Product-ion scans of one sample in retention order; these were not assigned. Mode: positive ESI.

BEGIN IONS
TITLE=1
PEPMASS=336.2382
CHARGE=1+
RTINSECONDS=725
235.2603 5
277.3137 3
289.9770 4
291.2753 44
300.3153 5
304.3667 3
318.3508 100
319.3474 11
END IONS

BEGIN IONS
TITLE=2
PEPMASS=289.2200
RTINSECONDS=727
149.1498 10
167.1662 11
171.2147 3
187.2101 2
191.2047 2
205.2215 3
215.1592 6
219.1828 6
227.2529 22
233.2373 7
261.3160 4
271.3092 100
272.1032 9
END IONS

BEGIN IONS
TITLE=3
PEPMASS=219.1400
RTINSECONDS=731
137.1788 8
145.1612 21
149.1964 32
164.0192 2
178.1798 3
201.2300 100
202.0370 6
END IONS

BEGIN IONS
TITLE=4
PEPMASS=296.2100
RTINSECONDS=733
198.1478 2
213.2326 6
221.2396 5
222.2752 20
223.1964 35
236.2526 4
238.2356 5
252.3061 3
279.2731 100
280.2210 4
END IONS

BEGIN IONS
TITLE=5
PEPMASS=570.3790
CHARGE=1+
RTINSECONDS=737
440.4174 15
469.4164 18
491.5413 16
493.5051 18
507.4928 38
510.5322 33
511.6595 16
512.5615 43
525.4424 32
526.6396 16
534.3186 18
538.5287 40
552.5305 100
553.5640 100
END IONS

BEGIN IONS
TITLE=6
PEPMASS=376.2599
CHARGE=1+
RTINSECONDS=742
231.0061 5
292.2160 13
293.2820 49
302.3282 31
313.3867 8
320.3974 9
331.3720 14
358.3856 100
359.3495 14
END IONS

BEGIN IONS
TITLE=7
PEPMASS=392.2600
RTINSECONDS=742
207.1116 2
290.1825 6
306.1808 12
307.1843 38
308.1971 100
374.2433 51
END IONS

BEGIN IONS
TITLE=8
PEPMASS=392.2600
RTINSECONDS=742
289.3376 5
290.3458 5
306.3724 5
307.3705 16
374.4341 100
375.2748 5
END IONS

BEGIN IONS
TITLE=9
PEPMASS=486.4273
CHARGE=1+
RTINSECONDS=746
210.2505 18
300.6840 22
401.3449 17
413.6705 12
422.8171 12
426.5129 21
427.4073 17
441.4583 74
450.8655 13
454.5188 24
468.4317 90
469.4578 100
475.1544 38
477.7375 33
END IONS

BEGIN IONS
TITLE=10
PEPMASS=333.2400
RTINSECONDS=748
149.1599 6
195.2284 4
211.1979 8
233.1342 5
245.2578 7
255.3030 10
263.2336 12
273.2649 29
277.3339 5
287.2786 7
291.2783 4
297.3110 6
315.2970 100
316.3373 7
END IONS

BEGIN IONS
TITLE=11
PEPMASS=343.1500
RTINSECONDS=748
149.0596 51
150.0628 18
151.0651 8
175.0152 24
205.0859 9
219.1005 14
220.1048 37
221.0807 31
221.1069 41
227.0466 37
283.1092 39
287.0677 100
313.1193 6
325.2166 7
END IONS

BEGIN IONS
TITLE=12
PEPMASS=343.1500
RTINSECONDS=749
149.0811 50
219.1887 31
220.2143 51
221.1873 80
243.2806 12
269.2569 14
283.3155 26
285.3219 17
287.1963 100
288.0604 10
297.3606 18
307.3442 9
325.3758 84
326.3691 12
END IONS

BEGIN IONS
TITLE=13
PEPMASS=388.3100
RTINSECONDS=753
163.0972 29
282.3460 4
284.3545 4
304.3738 7
313.3120 4
325.3941 40
328.3881 8
330.3844 4
331.3783 8
332.2784 21
340.4075 6
343.2605 100
369.3386 8
373.4346 27
END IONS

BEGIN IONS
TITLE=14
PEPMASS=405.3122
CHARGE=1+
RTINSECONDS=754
155.2047 5
169.2160 36
170.1944 100
171.0992 7
219.1733 6
306.2451 5
332.3635 16
345.2360 5
348.3449 4
349.2657 20
369.4176 7
373.4369 4
387.4505 45
388.3294 7
END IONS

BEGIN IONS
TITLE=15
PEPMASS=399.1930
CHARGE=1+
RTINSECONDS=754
149.0597 5
175.0151 6
213.0545 3
227.0462 9
283.1090 12
287.0677 43
343.1302 100
END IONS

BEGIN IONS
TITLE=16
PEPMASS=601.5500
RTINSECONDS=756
140.1777 100
141.1641 34
583.7133 40
584.6527 97
END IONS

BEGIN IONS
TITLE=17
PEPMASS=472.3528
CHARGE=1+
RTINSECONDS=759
373.4368 11
387.2516 22
388.4467 22
408.9097 17
412.4897 35
414.4748 19
415.7139 19
427.4406 89
436.4775 18
437.4247 36
453.7536 23
454.5078 92
455.3995 100
462.7900 12
END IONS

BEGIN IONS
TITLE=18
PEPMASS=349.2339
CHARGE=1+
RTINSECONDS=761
124.1452 3
136.0971 55
218.2515 9
256.2345 18
305.3615 2
331.3789 6
333.3295 100
334.1084 4
END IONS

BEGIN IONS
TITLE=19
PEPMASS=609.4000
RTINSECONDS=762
355.3172 6
551.6788 3
577.5723 2
591.7721 7
592.6691 21
601.1436 100
END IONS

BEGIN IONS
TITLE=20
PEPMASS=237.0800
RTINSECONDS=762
135.0875 4
139.1744 3
151.0078 3
153.1563 4
161.1221 3
177.1822 6
195.0937 100
END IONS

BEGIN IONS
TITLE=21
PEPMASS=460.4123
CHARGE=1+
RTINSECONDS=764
140.1423 100
157.2011 7
269.3318 7
322.2409 37
361.4119 10
389.3286 9
392.4597 8
403.2755 21
404.3905 97
414.4650 11
415.4586 27
442.3300 51
443.3521 76
444.3963 7
END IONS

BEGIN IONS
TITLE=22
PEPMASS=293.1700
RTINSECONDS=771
127.0990 64
131.0518 6
132.1711 5
149.1894 100
151.1399 6
157.1965 5
164.1855 8
167.0603 20
221.2773 47
222.0879 5
233.1467 18
237.2874 50
247.3132 25
265.2645 5
END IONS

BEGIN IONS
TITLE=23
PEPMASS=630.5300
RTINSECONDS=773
379.4662 3
475.6553 4
476.6713 6
490.5933 32
491.5577 100
492.2011 4
500.6501 3
502.6746 6
516.6732 3
517.5891 22
518.5876 83
519.4996 3
612.5829 6
613.6770 11
END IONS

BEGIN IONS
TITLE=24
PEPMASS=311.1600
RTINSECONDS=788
121.1325 7
123.1540 22
135.1709 9
140.0279 9
151.1725 19
153.1960 7
169.2020 11
189.1780 100
191.2289 16
197.2348 11
237.3014 13
251.3083 18
292.7645 33
294.3253 25
END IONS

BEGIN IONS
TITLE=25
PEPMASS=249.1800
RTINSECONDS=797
109.1012 26
135.0804 77
149.0596 17
149.0960 31
151.0753 39
163.1117 16
165.0910 15
175.1116 57
177.0908 14
178.0942 31
179.1066 34
193.1223 100
230.1617 18
231.1757 33
END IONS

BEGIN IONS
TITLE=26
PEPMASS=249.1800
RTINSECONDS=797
122.9765 20
137.1613 18
139.0997 24
149.1490 56
161.1885 100
164.1924 16
178.1740 63
179.1997 93
189.2206 72
190.0483 14
191.2179 95
203.1671 45
207.1658 28
232.2118 24
END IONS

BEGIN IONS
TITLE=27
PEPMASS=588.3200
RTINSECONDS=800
133.0650 5
135.0804 34
136.0838 20
162.1121 3
173.0962 3
285.1488 9
286.1521 15
287.1543 9
325.1789 8
326.1833 13
327.1858 11
420.2245 3
421.2271 4
571.2957 100
END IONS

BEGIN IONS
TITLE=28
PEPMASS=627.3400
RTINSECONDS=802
426.6808 24
474.0459 23
474.7401 32
487.5449 29
515.5959 100
526.9111 30
527.5621 23
553.6273 29
567.5339 32
569.6487 20
595.5804 19
597.7239 27
609.7417 96
618.6453 29
END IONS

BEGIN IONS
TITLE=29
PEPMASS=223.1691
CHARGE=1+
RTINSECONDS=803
113.1440 16
125.1352 20
139.1757 49
141.1512 11
147.1652 69
149.1674 52
150.0255 8
153.1101 54
163.9761 8
165.1983 100
177.1700 89
187.2072 39
195.2035 20
207.2211 42
END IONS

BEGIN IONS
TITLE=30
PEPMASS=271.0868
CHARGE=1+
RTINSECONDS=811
113.1544 8
125.0943 7
135.1056 8
176.1953 8
193.1454 8
215.1324 56
217.2714 11
225.2805 95
226.1488 15
235.1035 100
235.9400 33
251.7406 15
END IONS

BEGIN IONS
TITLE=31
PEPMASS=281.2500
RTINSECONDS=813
123.1339 8
179.2139 4
181.1866 6
197.1882 4
205.2554 5
207.1983 8
221.2309 6
223.2736 6
224.2111 4
225.1514 8
235.2954 10
245.2541 29
263.3012 100
264.2062 6
END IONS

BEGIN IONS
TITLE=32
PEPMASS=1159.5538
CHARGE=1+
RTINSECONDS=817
317.9323 35
535.5384 28
591.8701 100
679.4241 33
811.7748 71
843.7146 26
877.8226 27
1020.5990 52
1028.9878 43
1032.8159 21
1046.9821 51
1073.0548 30
1099.7335 33
1101.6511 25
END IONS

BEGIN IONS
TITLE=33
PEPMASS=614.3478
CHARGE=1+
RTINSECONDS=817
140.1433 100
141.1466 11
273.0857 33
274.0899 5
329.1117 37
357.0676 6
362.2277 7
474.3513 10
483.3547 12
484.3592 5
501.3652 65
502.3677 28
595.4735 10
596.4863 6
END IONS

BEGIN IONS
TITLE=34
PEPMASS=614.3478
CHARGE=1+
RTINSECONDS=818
357.3321 5
359.2179 4
474.5718 8
500.7178 3
501.5970 100
502.5775 33
551.5402 4
569.6633 3
595.7118 19
596.7352 16
597.7042 3
599.7922 4
605.3683 5
606.2234 3
END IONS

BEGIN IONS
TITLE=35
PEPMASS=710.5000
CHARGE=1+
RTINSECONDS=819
90.0632 18
121.0646 14
133.0858 100
134.0891 37
147.0803 12
165.0908 14
177.1108 16
178.1167 10
233.1897 23
234.1928 18
235.1964 14
277.2164 50
278.2191 39
279.2242 22
END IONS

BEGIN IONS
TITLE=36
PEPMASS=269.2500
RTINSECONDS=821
99.1308 9
109.1304 89
119.1380 10
123.1292 75
127.1603 100
135.1310 5
137.1525 55
155.1640 12
163.1941 30
191.2099 52
191.8720 5
213.2386 7
234.1575 20
252.2654 8
END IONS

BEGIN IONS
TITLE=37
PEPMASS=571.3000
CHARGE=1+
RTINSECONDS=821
107.0494 7
133.0648 8
134.0680 5
135.0804 100
136.0837 45
137.0865 4
173.0956 8
174.0988 5
285.1483 11
286.1518 17
287.1539 7
325.1796 8
326.1826 14
327.1855 7
END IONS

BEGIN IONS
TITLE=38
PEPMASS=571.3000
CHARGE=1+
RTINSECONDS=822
135.0793 41
136.0987 16
265.2255 24
266.2059 27
285.2492 69
286.2499 75
287.2951 16
325.2788 51
326.2980 100
327.3342 52
328.2998 52
329.2491 15
458.4293 17
553.5368 16
END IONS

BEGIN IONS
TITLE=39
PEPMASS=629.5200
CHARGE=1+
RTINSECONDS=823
140.1434 18
141.1466 3
474.3913 2
475.3940 1
489.3794 2
490.3842 6
515.3931 1
516.3937 4
517.3940 7
629.5196 100
END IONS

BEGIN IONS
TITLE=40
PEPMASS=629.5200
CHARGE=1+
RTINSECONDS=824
140.1071 5
377.4612 3
474.5748 8
475.5376 4
489.5399 16
490.5358 55
491.3245 2
515.5859 6
516.5651 52
517.5368 100
569.4333 23
597.4860 3
611.5864 6
612.5949 3
END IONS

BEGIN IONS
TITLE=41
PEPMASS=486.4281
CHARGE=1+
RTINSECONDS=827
347.4129 24
348.3828 6
351.3380 7
354.4088 21
374.4544 100
375.4069 9
426.4624 8
441.4453 17
450.7404 6
451.5507 7
467.8171 8
468.5602 24
469.4704 34
477.6894 7
END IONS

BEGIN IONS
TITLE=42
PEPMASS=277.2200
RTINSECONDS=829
137.0745 3
165.2075 3
177.2100 2
179.0692 4
189.2234 3
191.2284 2
193.2372 16
207.2362 6
217.2622 4
259.3113 100
259.9769 9
END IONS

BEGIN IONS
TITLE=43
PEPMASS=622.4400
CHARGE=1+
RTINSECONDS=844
90.0631 17
121.0646 22
122.0684 10
133.0859 100
134.0892 36
165.0908 22
166.0944 12
177.1118 23
233.1897 24
234.1932 21
235.1962 11
277.2163 40
278.2194 50
279.2225 32
END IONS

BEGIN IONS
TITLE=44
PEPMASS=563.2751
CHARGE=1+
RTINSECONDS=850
393.4138 15
430.4009 16
450.4838 25
451.5231 38
487.5331 13
503.6137 23
505.5079 54
517.4136 14
518.3910 60
527.5487 13
531.5156 20
544.6016 31
545.5309 100
546.4453 20
END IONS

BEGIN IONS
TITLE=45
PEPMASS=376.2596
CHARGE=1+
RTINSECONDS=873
209.2571 4
293.2957 36
302.3296 13
303.2216 3
319.3813 3
333.4057 3
339.8484 3
357.3851 10
358.4348 100
359.4097 12
END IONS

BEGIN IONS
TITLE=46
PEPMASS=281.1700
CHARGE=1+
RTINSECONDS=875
149.1040 5
150.1121 10
151.0320 10
197.2496 2
205.1118 23
206.1988 44
207.1429 100
208.0063 4
223.2605 3
263.3106 37
END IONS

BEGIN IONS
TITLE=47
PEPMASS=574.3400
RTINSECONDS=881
460.5108 35
461.5036 81
462.4534 48
513.4751 23
514.4725 38
515.5150 33
516.5896 41
529.5793 26
538.6317 23
539.5941 28
542.5917 24
555.7624 47
556.6111 100
557.5676 37
END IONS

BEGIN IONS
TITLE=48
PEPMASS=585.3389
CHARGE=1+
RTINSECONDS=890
103.0391 3
123.1170 36
159.0653 5
176.0918 5
202.1073 11
216.1230 100
227.2005 8
242.1388 5
298.2016 3
324.2172 12
331.1863 5
371.2179 73
397.2333 4
585.3385 38
END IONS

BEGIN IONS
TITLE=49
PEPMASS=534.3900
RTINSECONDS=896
121.0650 16
133.0859 100
134.0893 36
165.0911 35
166.0941 21
177.1118 32
178.1154 18
209.1173 15
277.2170 31
278.2193 33
279.2221 38
404.2354 31
405.2387 63
517.3644 70
END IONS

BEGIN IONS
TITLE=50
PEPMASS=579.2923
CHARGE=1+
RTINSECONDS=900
182.2113 4
301.2227 93
302.1917 100
303.0324 5
517.5136 4
521.4486 4
522.5616 6
536.5475 5
545.5656 4
561.5690 6
562.5625 18
563.4851 10
571.3889 10
572.3763 4
END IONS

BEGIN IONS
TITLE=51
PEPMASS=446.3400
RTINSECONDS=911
121.0650 19
133.0860 32
134.0892 14
165.0908 19
166.0942 16
167.0953 9
210.1213 11
277.2160 8
279.2228 15
315.1783 20
316.1834 60
317.1854 100
360.0280 8
429.3117 31
END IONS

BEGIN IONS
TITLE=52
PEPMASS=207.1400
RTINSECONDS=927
85.1136 14
105.1290 2
113.0159 2
123.9846 6
133.1762 7
135.1530 6
147.1708 4
163.2019 12
165.1481 27
189.2208 100
189.9511 3
END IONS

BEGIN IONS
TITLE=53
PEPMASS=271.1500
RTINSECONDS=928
93.0700 7
121.0649 100
133.0860 20
147.0805 8
165.0910 46
177.1122 3
183.1015 2
209.1172 7
271.1507 9
END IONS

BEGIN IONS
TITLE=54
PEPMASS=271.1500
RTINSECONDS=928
89.0908 22
121.1269 8
133.1171 25
147.1095 2
165.1490 100
177.1495 32
183.1721 15
209.1574 45
209.8192 3
227.2159 11
253.2627 9
END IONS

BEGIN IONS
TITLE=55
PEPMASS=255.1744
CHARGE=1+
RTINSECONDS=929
110.9362 2
141.1543 3
170.2224 2
185.2168 5
195.1950 100
196.1587 8
220.1869 4
227.2600 17
END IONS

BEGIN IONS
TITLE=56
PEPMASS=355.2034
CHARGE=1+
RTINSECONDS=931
231.1696 23
281.3462 7
285.9065 3
287.2237 100
287.8933 8
299.2639 42
337.3672 8
END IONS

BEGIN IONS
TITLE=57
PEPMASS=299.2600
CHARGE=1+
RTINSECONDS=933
149.1489 7
177.2166 10
199.1321 8
215.2565 10
225.1822 17
229.2467 12
231.1701 6
239.2584 8
241.2014 10
257.3244 10
263.2892 11
264.2456 12
281.2801 100
282.3189 94
END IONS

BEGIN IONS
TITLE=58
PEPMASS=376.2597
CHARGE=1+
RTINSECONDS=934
204.2289 2
209.2235 2
292.2908 3
293.3030 20
302.3485 9
303.2383 4
316.3664 3
318.3766 3
319.3838 3
334.3965 3
340.4117 4
348.4093 4
358.4128 100
359.3211 14
END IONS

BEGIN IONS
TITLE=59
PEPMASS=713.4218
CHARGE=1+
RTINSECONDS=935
159.0834 4
216.1966 66
216.9601 3
298.2855 60
298.9522 6
416.3927 11
459.4413 5
499.4861 100
525.6238 3
538.5195 5
581.5452 40
695.6829 5
696.6106 3
704.3715 5
END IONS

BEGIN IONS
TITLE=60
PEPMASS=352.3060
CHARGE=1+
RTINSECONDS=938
107.0056 22
137.0599 22
209.2477 41
225.2820 32
252.0028 30
273.7766 20
279.3379 24
293.3382 37
294.7089 81
311.3484 31
316.3742 61
317.3512 46
336.2619 100
337.3693 80
END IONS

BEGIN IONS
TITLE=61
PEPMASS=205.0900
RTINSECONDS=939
111.1152 2
131.1678 4
146.1859 10
149.1780 100
149.9666 3
163.1164 58
164.2046 3
169.1000 2
178.0020 6
END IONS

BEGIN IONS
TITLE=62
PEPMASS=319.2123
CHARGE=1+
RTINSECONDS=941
123.1093 4
135.1273 6
151.1719 7
179.2141 12
191.1908 3
197.2265 100
205.1100 3
207.1619 17
217.2351 4
261.3221 15
262.2851 3
263.2066 85
273.3199 9
300.3306 4
END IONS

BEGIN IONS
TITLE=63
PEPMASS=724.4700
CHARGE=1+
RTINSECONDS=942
103.0390 100
104.0423 14
105.0431 3
121.0648 7
133.0858 4
147.0650 8
147.0803 5
165.0908 6
166.0943 2
233.1897 12
234.1931 8
235.1171 2
277.2161 14
278.2193 13
END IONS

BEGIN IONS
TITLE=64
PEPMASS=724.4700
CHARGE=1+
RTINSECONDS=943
191.1348 7
235.1923 25
236.1900 12
277.3059 21
278.3209 24
279.2457 15
280.2412 7
321.3696 14
322.3464 16
323.3018 9
593.5423 7
594.4952 22
706.6301 100
707.6600 26
END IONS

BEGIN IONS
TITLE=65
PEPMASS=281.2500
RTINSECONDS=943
123.1618 5
137.1615 4
163.1835 4
165.1575 4
167.1659 4
181.2266 5
207.2072 8
223.2753 18
224.2690 5
225.2217 8
235.2917 7
245.3102 25
263.2835 100
264.1801 6
END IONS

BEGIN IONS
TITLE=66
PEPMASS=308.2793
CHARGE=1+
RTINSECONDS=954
153.9908 6
180.1440 5
182.1658 4
185.2400 4
193.1858 7
195.1796 4
207.2599 13
220.1593 4
224.1992 9
237.1820 4
250.2797 18
254.1054 5
276.3444 3
290.3646 100
END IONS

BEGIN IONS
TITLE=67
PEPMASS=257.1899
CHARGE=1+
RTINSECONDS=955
157.1708 12
183.1458 30
196.1655 15
197.1429 60
199.2411 26
201.2291 100
211.2708 43
212.2068 15
215.2046 94
221.2708 25
223.2813 13
225.2331 28
229.2555 46
240.2596 37
END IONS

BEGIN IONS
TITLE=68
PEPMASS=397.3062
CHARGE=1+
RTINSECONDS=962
149.0874 9
207.1627 16
208.2066 16
275.3000 17
298.3674 6
323.3418 6
337.3799 28
338.3775 8
341.3545 7
351.3146 13
355.3870 5
365.3528 20
379.4295 100
380.3762 15
END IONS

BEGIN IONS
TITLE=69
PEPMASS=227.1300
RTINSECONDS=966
121.0773 9
133.1188 32
139.0688 9
147.1233 5
165.1166 100
167.2091 3
169.1993 5
183.1218 4
191.2266 19
209.1817 51
210.1515 3
END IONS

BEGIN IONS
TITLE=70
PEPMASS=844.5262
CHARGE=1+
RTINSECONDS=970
227.2841 100
235.1997 2
363.3788 2
487.4718 7
531.5696 4
601.5675 2
659.8389 21
827.0936 12
827.7806 37
END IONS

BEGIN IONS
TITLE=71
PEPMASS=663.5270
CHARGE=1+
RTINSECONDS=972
412.4916 4
524.6219 34
542.7127 11
550.7417 9
551.6281 100
558.7142 18
571.7037 5
588.7309 8
600.7509 7
606.9849 5
607.6357 85
616.7886 12
631.7259 41
645.6271 6
END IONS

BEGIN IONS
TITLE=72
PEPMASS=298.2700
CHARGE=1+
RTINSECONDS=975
97.1012 3
109.1012 3
111.1170 3
123.1168 3
141.1272 4
154.1225 4
200.1641 3
245.2264 3
253.2520 3
256.2632 6
263.2365 3
270.2788 76
280.2625 3
298.2740 100
END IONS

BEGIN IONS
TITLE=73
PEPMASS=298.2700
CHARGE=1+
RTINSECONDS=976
127.1140 8
153.1137 18
154.1684 95
155.0891 11
165.1227 5
167.1959 10
179.0599 11
180.1050 14
197.2327 5
200.2524 100
212.1378 4
221.0081 5
228.2769 9
264.2221 5
END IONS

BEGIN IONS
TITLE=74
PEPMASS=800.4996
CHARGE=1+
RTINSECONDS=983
235.2015 5
381.4363 4
469.4875 2
487.4653 20
531.5089 9
557.5334 4
601.5546 2
619.6078 3
688.8690 4
699.5680 2
701.1713 6
782.7698 8
783.6746 100
792.0032 3
END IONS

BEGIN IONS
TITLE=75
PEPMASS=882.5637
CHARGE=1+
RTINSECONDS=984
216.1516 7
298.2702 44
385.4405 50
467.4648 66
499.4355 32
581.5442 100
585.5537 21
668.6301 62
699.6041 59
731.6929 43
750.7405 94
795.8014 7
864.7841 9
865.7820 38
END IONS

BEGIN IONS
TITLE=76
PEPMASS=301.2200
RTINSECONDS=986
83.0937 31
135.0943 58
141.1516 34
149.1857 46
151.1974 40
175.1832 41
188.9821 31
201.2379 100
215.2410 30
229.2619 38
241.2691 34
245.2563 86
264.0883 67
273.3274 33
END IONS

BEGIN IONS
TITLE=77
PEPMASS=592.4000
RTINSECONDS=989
103.0390 100
104.0422 20
105.0432 9
121.0647 7
147.0648 5
165.0910 10
166.0940 6
233.1902 6
234.1925 4
235.1176 6
277.2168 13
278.2193 12
279.2231 9
463.2446 3
END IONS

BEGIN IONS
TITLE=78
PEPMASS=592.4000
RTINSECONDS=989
165.1341 10
209.2032 13
235.2582 31
236.2388 23
279.3436 26
280.2999 12
321.3885 20
322.3863 27
323.4003 15
461.4279 35
462.4586 100
463.4384 79
574.6180 80
575.5725 99
END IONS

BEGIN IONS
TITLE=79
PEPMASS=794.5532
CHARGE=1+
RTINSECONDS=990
479.3124 7
497.3227 6
507.3066 5
563.3696 100
573.3525 2
581.3804 15
591.3652 2
629.4152 3
647.4276 38
665.4379 5
END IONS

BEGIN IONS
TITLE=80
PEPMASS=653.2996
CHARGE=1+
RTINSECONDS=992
541.4177 17
579.4359 10
597.4454 100
635.5574 3
END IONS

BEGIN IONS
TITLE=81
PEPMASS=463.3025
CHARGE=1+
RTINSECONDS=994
370.9420 17
403.4966 6
405.4404 100
406.3283 4
417.4836 3
418.3302 4
430.7131 2
435.7440 3
446.3492 47
446.9632 4
454.9479 2
END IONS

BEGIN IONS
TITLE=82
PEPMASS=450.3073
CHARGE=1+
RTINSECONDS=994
405.3739 100
431.7824 2
432.4536 11
433.4434 9
END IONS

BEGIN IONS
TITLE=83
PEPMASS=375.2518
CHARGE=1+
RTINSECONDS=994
207.1365 2
255.2317 11
256.2351 4
259.1440 5
274.1675 9
291.1941 100
292.1776 2
318.1813 8
332.2327 3
375.2514 100
END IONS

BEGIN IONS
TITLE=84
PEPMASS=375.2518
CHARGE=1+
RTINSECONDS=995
217.2461 3
232.2384 4
259.2905 29
274.3428 73
291.3588 100
292.3192 9
301.3074 3
317.3743 18
318.3577 21
319.3762 3
357.4025 10
358.3344 2
END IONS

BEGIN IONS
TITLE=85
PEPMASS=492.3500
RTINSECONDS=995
281.1979 3
303.1817 30
362.1591 4
363.2741 100
364.2774 58
375.2508 24
379.2700 9
380.2738 10
393.3205 5
394.3293 6
405.2496 21
418.2213 17
447.3361 4
474.2819 6
END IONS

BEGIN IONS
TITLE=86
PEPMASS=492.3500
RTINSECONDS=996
363.3727 64
364.3957 22
379.3610 12
380.3903 10
393.4272 5
405.3339 100
405.9617 6
418.3919 5
436.3379 5
447.4786 3
473.4969 5
474.4891 29
475.5032 4
483.8707 7
END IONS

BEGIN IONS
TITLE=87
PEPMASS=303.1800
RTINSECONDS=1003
109.1292 9
121.1478 11
127.1354 12
135.1678 32
175.1931 11
183.2365 9
187.1971 9
191.2059 52
201.1966 30
219.2642 100
220.2275 65
259.3121 17
261.0941 12
286.1916 6
END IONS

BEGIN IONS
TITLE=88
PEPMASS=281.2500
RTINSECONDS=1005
123.1381 21
137.1677 14
141.1391 13
167.2032 9
169.1925 28
179.1627 15
197.2353 11
207.2157 20
223.2691 35
224.2604 14
225.2733 15
239.3037 11
245.2946 100
246.2729 14
END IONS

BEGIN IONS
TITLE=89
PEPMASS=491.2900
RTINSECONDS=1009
363.4116 6
417.3935 22
419.4133 3
435.3799 21
455.5258 5
473.4348 100
474.4619 2
END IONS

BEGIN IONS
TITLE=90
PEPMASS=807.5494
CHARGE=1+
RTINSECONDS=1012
545.3596 3
563.3690 24
581.3790 5
591.3624 5
629.4161 4
647.4272 100
665.4371 26
675.4211 4
731.4838 18
749.4950 13
END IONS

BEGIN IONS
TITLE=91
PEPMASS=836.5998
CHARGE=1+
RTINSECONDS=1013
207.9980 14
307.2635 10
325.2733 17
343.2397 7
361.2507 22
507.3065 11
545.3601 7
563.3694 100
581.3801 19
591.3644 18
647.4277 94
665.4387 17
731.4832 6
749.4970 7
END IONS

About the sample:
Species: Homo sapiens
MS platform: LTQ Orbitrap Velos
Run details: method: lipidomics LC-MS/MS positive mode, HSS T3 column, LTQ Orbitrap Velos; time: 24 h; material: primary human airway epithelial cells; treatment: mock infection
Title: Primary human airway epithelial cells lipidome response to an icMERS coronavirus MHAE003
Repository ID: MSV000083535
